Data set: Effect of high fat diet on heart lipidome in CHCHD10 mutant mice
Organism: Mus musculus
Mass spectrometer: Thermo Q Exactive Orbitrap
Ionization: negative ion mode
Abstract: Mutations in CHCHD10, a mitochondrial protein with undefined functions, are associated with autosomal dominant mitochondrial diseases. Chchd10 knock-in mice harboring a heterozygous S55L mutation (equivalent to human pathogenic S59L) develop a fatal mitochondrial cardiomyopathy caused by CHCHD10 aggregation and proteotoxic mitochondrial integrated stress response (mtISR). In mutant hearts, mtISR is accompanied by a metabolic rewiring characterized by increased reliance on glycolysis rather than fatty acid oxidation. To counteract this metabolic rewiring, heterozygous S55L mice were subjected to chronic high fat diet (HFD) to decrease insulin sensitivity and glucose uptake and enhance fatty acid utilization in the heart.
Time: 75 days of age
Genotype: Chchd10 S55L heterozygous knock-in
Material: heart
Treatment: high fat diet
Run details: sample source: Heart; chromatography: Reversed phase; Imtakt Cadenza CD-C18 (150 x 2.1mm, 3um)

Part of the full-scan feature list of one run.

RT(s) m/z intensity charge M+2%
1143 1233.7339 4.5e5 1 -
1143 1540.1320 2.6e5 - -
1143 1584.9390 1.8e5 1 -
1143 922.5829 1.7e5 - -
1145 898.5791 3.0e5 1 -
1145 726.5454 1.5e5 - -
1146 1532.0631 2.0e5 1 -
1146 756.5543 2.0e5 - -
1146 815.5989 1.6e5 - -
1146 828.5750 1.2e5 - -
1147 894.6209 2.9e5 - -
1147 827.5130 2.6e5 - -
1147 885.5495 1.5e5 - -
1147 283.2642 1.1e5 - -
1148 826.4985 4.0e5 - -
1148 1508.0670 3.9e5 1 -
1148 873.6717 3.0e5 - -
1148 872.4982 2.9e5 - -
1148 840.5141 2.6e5 - -
1148 929.6224 2.4e5 1 -
1148 841.6439 2.2e5 - -
1148 878.5165 1.6e5 - -
1148 864.5772 1.3e5 1 -
1149 1586.1518 3.7e5 1 -
1149 743.0602 2.9e5 - -
1149 574.4791 2.4e5 - -
1149 929.4750 1.8e5 - -
1149 235.8727 7.0e4 - -
1150 1280.0518 4.1e5 1 -
1150 235.8674 7.4e4 - -
1151 536.5026 3.7e5 1 -
1151 576.5426 2.3e5 - -
1151 961.4796 2.1e5 - -
1151 326.1876 8.5e4 - -
1153 572.4826 5.3e5 1 -
1153 650.4991 4.5e5 1 -
1153 1312.0561 4.4e5 1 43
1153 1540.0736 4.4e5 1 -
1153 712.5283 3.9e5 1 -
1153 904.5044 3.2e5 - -
1153 1567.0925 2.4e5 - -
1153 813.5379 2.2e5 - -
1153 1558.9209 2.2e5 - -
1153 773.9913 2.1e5 - -
1153 1549.0936 2.0e5 - -
1153 567.5104 1.7e5 - -
1153 279.2328 1.3e5 - -
1153 210.3834 6.8e4 - -
1154 1560.1355 3.3e5 1 79
1154 858.5081 3.1e5 - -
1154 773.9736 2.7e5 - -
1154 1502.1038 1.8e5 1 -
1154 209.6802 4.7e4 - -
1155 634.8812 1.9e5 - -
1155 1584.1348 1.8e5 - -
1155 803.5688 1.4e5 - -
1155 740.5267 9.3e4 - -
1155 210.3879 7.0e4 - -
1156 818.5330 5.4e5 1 -
1156 840.5758 3.1e5 - -
1156 1559.9249 2.5e5 - -
1156 1566.0869 2.5e5 - -
1156 1572.0750 2.4e5 - -
1156 867.5952 1.9e5 - -
1156 592.5293 1.5e5 - -
1157 1580.1660 5.1e5 1 34
1157 859.5203 3.0e5 - -
1157 961.6266 2.0e5 1 -
1157 1588.1576 2.0e5 - -
1157 473.2831 1.8e5 - -
1157 905.5048 1.7e5 - -
1157 962.4776 1.4e5 - -
1157 1235.8019 1.1e5 - -
1157 922.5807 1.0e5 - -
1157 832.5018 8.0e4 - -
1158 1338.0733 1.8e5 - -
1158 910.5216 1.6e5 1 -
1159 676.5131 3.1e5 1 -
1159 912.5934 1.4e5 - -
1159 379.2683 1.2e5 - -
1159 852.5781 9.7e4 - -
1159 221.1544 9.6e4 - -
1159 301.1658 8.4e4 - -
1161 866.5894 3.4e5 - -
1161 773.5310 9.1e4 - -
1161 220.6585 8.5e4 - -
1162 872.5947 4.8e5 1 49
1162 822.6038 2.9e5 - -
1162 1209.7348 2.3e5 1 17
1162 1159.7184 1.8e5 1 -
1162 562.5197 1.7e5 - -
1162 1558.0816 1.2e5 1 -
1162 811.6043 8.5e4 - -
1163 865.5802 3.8e5 - -
1163 1356.0822 1.2e5 - -
1163 925.5961 1.1e5 - -
1164 802.5732 3.3e5 - -
1164 822.5647 1.0e5 - -
1164 940.4865 9.5e4 - -
1164 736.5298 7.7e4 - -
1165 1560.1002 5.4e5 1 -
1165 922.5132 3.0e5 - -
1165 979.6382 2.1e5 1 -
1165 980.4937 1.3e5 - -
1165 1513.1055 1.2e5 - -
1165 791.9557 1.2e5 - -
1165 312.1719 9.9e4 - -
1166 805.5820 4.5e5 1 -
1166 876.5177 3.4e5 - -
1166 1578.1487 2.8e5 1 -
1166 780.5830 2.6e5 - -
1166 1584.0979 2.5e5 1 -
1166 890.5333 2.1e5 1 -
1166 701.5110 1.9e5 - -
1166 858.5275 1.0e5 - -
1166 997.5302 8.2e4 - -
1166 635.8823 8.0e4 - -
1168 1265.8109 2.7e5 1 -
1168 675.4956 1.8e5 - -
1168 793.1448 1.6e5 1 -
1168 850.5117 1.6e5 1 94
1168 775.5940 1.1e5 - -
1168 236.1051 1.0e5 - -
1168 892.4822 9.3e4 - -
1169 877.5309 4.3e5 1 -
1169 909.6419 3.7e5 1 -
1169 1538.1047 3.4e5 1 -
1169 928.5324 2.5e5 1 -
1169 821.5545 1.2e5 - -
1169 1297.8366 1.0e5 1 -
1169 704.5229 7.4e4 - -
1170 891.5979 4.3e5 1 23
1170 1281.8428 2.1e5 1 -
1170 831.5536 2.0e5 - -
1170 853.5304 1.6e5 - -
1170 846.5549 1.6e5 - -
1170 1574.1350 1.2e5 - -
1171 231.9316 2.2e5 - -
1171 664.3098 1.4e5 - -
1171 922.5812 1.1e5 - -
1171 1567.0902 8.7e4 - -
1171 481.3324 6.9e4 - -
1171 698.5124 6.6e4 - -
1171 633.8849 6.6e4 - -
1172 864.6119 4.2e5 1 -
1172 1494.0916 3.1e5 1 -
1172 297.1529 1.6e5 - -
1172 890.5919 1.5e5 - -
1172 848.5417 1.1e5 - -
1172 326.1873 9.5e4 - -
1172 764.5246 9.3e4 1 -
1172 938.4843 9.0e4 - -
1172 602.8918 8.9e4 - -
1172 340.2031 7.7e4 - -
1172 667.5170 5.7e4 - -
1173 816.6117 5.3e5 1 -
1173 845.5502 3.7e5 - -
1173 1526.0939 2.9e5 1 -
1173 1207.7163 2.9e5 1 -
1173 1518.0905 2.5e5 1 -
1173 886.5202 1.9e5 - -
1173 937.6305 1.6e5 1 -
1173 750.0012 1.2e5 - -
1173 1551.1036 1.1e5 - -
1173 881.5075 9.9e4 - -
1173 1590.1796 6.9e4 - -
1173 673.4816 6.3e4 - -
1174 736.5713 3.2e5 1 -
1174 1452.0780 3.0e5 1 44
1174 894.6236 3.0e5 1 -
1174 962.6791 2.8e5 1 -
1174 1524.0809 1.6e5 1 -
1174 1532.1120 1.6e5 1 63
1174 738.5452 1.1e5 - -
1174 1537.1347 1.0e5 - -
1174 689.0066 9.0e4 - -
1174 850.5579 6.9e4 - -
1176 215.0100 2.3e5 - -
1176 798.5618 1.3e5 - -
1176 1479.0993 1.2e5 - -
1177 746.5502 4.0e5 1 -
1177 870.6214 3.1e5 - -
1177 750.4543 2.1e5 - -
1177 233.1543 1.0e5 - -
1178 775.6031 1.5e5 - -
1179 1554.1410 4.0e5 1 90
1179 1488.1382 3.4e5 1 61
1179 1562.1515 2.0e5 1 -
1179 303.2329 5.1e4 - -
1180 916.5719 3.5e5 - -
1180 833.2282 2.5e5 - -
1180 1381.8592 2.4e5 1 37
1180 884.5773 1.9e5 - -
1180 746.5757 1.4e5 - -
1180 208.2800 1.1e5 - -
1181 831.9918 2.7e5 - -
1181 208.4052 2.7e5 - -
1181 833.2459 2.4e5 - -
1181 1535.1859 2.1e5 1 -
1181 818.6372 1.4e5 - -
1181 1037.5880 1.4e5 - -
1181 208.6563 4.9e4 - -
1183 1509.1738 3.9e5 1 -
1183 831.9733 2.9e5 2 -
1183 962.5678 2.7e5 1 -
1183 1165.9901 1.9e5 - -
1183 973.6892 1.8e5 - -
1183 969.5851 1.5e5 - -
1183 1532.1535 1.2e5 - -
1183 729.5453 1.2e5 - -
1183 201.1607 4.1e4 - -
1184 1355.8417 4.0e5 1 34
1184 249.9777 1.5e5 - -
1184 1019.5405 1.1e5 - -
1184 200.9101 8.8e4 - -
1185 793.6001 5.4e5 - -
1185 584.5270 4.7e5 1 -
1185 1562.2587 3.2e5 1 55
1185 923.6469 3.1e5 1 -
1185 917.5751 2.7e5 - -
1185 946.5838 1.1e5 - -
1185 1546.1205 1.1e5 - -
1185 676.5279 9.8e4 - -
1185 800.5617 8.5e4 - -
1186 866.6293 4.1e5 1 -
1186 1235.7506 2.2e5 1 -
1186 1482.9077 8.4e4 - -
1187 1553.2007 4.7e5 1 42
1187 968.5835 2.4e5 - -
1187 799.6056 1.7e5 - -
1187 845.6334 1.5e5 - -
1187 722.5135 9.5e4 - -
1188 848.5969 3.7e5 - -
1188 1514.1516 3.5e5 1 46
1188 1590.1492 1.9e5 1 -
1188 872.6552 1.7e5 - -
1189 769.6199 3.0e5 1 -
1189 857.5659 1.6e5 - -
1189 1537.2068 1.5e5 1 -
1189 1485.1754 1.3e5 - -
1189 1548.1336 1.3e5 - -
1189 1575.1532 1.3e5 - -
1189 214.6589 5.9e4 - -
1191 1522.1221 3.6e5 1 34
1191 876.6167 3.4e5 - -
1191 1579.2207 2.1e5 - -
1191 822.6224 8.8e4 - -
1191 924.5285 8.2e4 1 -
1191 981.6590 6.0e4 - -
1192 846.5624 3.3e5 1 -
1192 819.6163 2.4e5 - -
1192 798.6000 2.3e5 - -
1192 1511.1878 1.9e5 1 -
1192 1542.1764 1.4e5 - -
1192 1065.9947 5.4e4 - -
1193 866.5915 3.3e5 1 -
1193 864.5649 2.5e5 - -
1193 1263.0714 1.9e5 1 -
1193 930.5475 1.3e5 1 -
1193 1331.0978 1.2e5 - -
1193 1506.1233 1.1e5 1 -
1193 878.5341 1.1e5 - -
1193 873.6569 1.1e5 - -
1193 847.6974 9.9e4 - -
1193 1454.0992 9.5e4 1 -
1193 852.5278 7.6e4 - -
1193 875.7278 7.5e4 - -
1193 1558.1684 7.5e4 - -
1193 664.5137 3.9e4 - -
1194 613.5165 3.1e5 1 -
1194 535.5206 2.0e5 1 -
1194 994.5989 1.6e5 - -
1194 1237.7619 9.9e4 - -
1194 861.7138 8.5e4 - -
1194 784.5039 5.1e4 - -
1194 588.4941 5.1e4 - -
1195 842.6298 2.2e5 1 -
1195 879.5468 1.9e5 1 -
1195 914.6243 1.2e5 1 -
1195 722.6053 1.2e5 1 -
1195 681.5221 1.1e5 - -
1195 918.5848 1.0e5 - -
1195 862.5209 1.0e5 - -
1195 586.4970 9.3e4 - -
1195 942.5859 9.1e4 - -
1195 988.5814 8.6e4 - -
1195 886.5568 7.6e4 - -
1195 575.5387 7.4e4 - -
1195 747.5170 6.9e4 - -
1195 950.6109 6.8e4 - -
1195 713.5271 6.0e4 - -
1195 632.9397 5.8e4 - -
1195 841.5703 5.6e4 - -
1195 771.6288 5.4e4 - -
1196 628.5530 3.8e5 1 -
1196 695.5048 3.0e5 1 20
1196 811.5273 2.9e5 1 -
1196 722.5504 2.9e5 1 -
1196 625.5533 1.7e5 - -
1196 868.6056 1.6e5 1 -
1196 943.5998 1.4e5 1 -
1196 898.5819 1.0e5 1 -
1196 618.5249 8.8e4 - -
1196 874.5795 7.2e4 - -
1196 1504.1090 6.1e4 - -
1196 826.5627 5.5e4 - -
1196 856.5050 4.9e4 - -
1196 848.7010 4.7e4 - -
1197 896.6399 2.3e5 - -
1197 760.5669 1.5e5 1 -
1197 965.6202 1.2e5 1 -
1197 789.5456 1.2e5 - -
1197 870.5645 8.8e4 1 -
1197 235.9260 8.4e4 - -
1197 995.6026 7.9e4 - -
1197 1331.8202 7.3e4 - -
1197 888.6055 6.4e4 - -
1197 851.5182 6.3e4 - -
1197 890.5662 5.3e4 - -
1197 924.5959 4.7e4 - -
1197 696.5405 4.5e4 - -
1200 645.5427 2.3e5 1 -
1200 825.6070 2.2e5 1 29
1200 1561.2050 7.8e4 1 -
1200 1573.1359 7.3e4 - -
1200 652.5244 4.0e4 - -
1201 806.5688 4.4e5 1 -
1201 963.4933 7.2e4 1 -
1201 1590.1841 7.0e4 - -
1201 980.5244 5.5e4 - -
1201 963.6444 5.1e4 - -
1201 922.5810 5.0e4 - -
1201 1531.1368 4.4e4 - -
1201 775.5949 4.2e4 - -
1201 1529.1137 4.0e4 - -
1202 861.5402 4.5e5 - -
1202 622.5427 3.8e5 1 -
1202 912.5364 2.7e5 1 20
1202 766.5726 1.8e5 1 -
1202 1564.1666 1.5e5 - -
1202 1554.1284 1.5e5 1 -
1202 788.5475 1.4e5 - -
1202 1216.7836 1.0e5 1 -
1202 840.5609 1.0e5 - -
1202 929.5265 7.6e4 - -
1202 612.5143 7.1e4 - -
1202 902.5103 6.9e4 1 -
1202 850.5606 6.3e4 - -
1202 1238.7697 6.2e4 - -
1202 690.5293 5.5e4 - -
1202 625.5166 4.8e4 - -
1203 639.5326 3.0e5 1 -
1203 786.5274 2.9e5 1 -
1203 790.5751 1.5e5 1 -
1203 796.5443 1.3e5 1 -
1203 584.5273 1.2e5 - -
1203 1199.7931 1.0e5 1 -
1203 918.6613 1.0e5 1 -
1203 906.5180 7.1e4 - -
1203 1529.2018 6.6e4 1 -
1203 1535.1840 6.5e4 - -
1203 1576.1051 5.6e4 1 -
1203 1249.3114 4.8e4 - -
1203 1571.1244 4.2e4 - -
1203 1034.7396 4.1e4 - -
1204 1544.1050 1.4e5 1 -
1204 715.5772 1.2e5 1 -
1204 1496.1070 1.1e5 1 -
1204 906.6339 9.8e4 1 -
1204 767.6067 6.5e4 1 -
1204 1473.1121 4.2e4 - -
1206 1522.1224 5.0e5 1 43
1206 1532.1621 2.3e5 1 44
1206 874.5116 2.1e5 - -
1206 782.5708 2.1e5 1 -
1206 1464.1029 1.2e5 1 33
1206 1558.1787 9.9e4 1 -
1206 889.4830 8.0e4 1 -
1206 892.4851 7.9e4 1 53
1206 1503.1838 6.9e4 1 -
1206 824.6206 6.7e4 - -
1206 1179.7843 6.6e4 - -
1206 876.5197 4.8e4 - -
1206 459.3270 4.6e4 - -
1206 651.9505 4.5e4 - -
1206 735.5803 4.0e4 - -
1207 1512.1004 3.7e5 1 59
1207 802.5152 2.7e5 1 47
1207 1540.1314 1.8e5 1 -
1207 931.4925 1.4e5 1 24
1207 864.5122 5.1e4 - -
1207 1166.9914 4.6e4 - -
1208 1520.1046 1.0e5 1 -
1208 896.5064 8.0e4 - -
1208 1488.0971 6.1e4 - -
1208 845.5090 5.8e4 - -
1208 888.5740 4.9e4 - -
1209 868.6451 5.3e5 1 19
1209 754.5719 4.4e5 - -
1209 842.5332 3.1e5 1 -
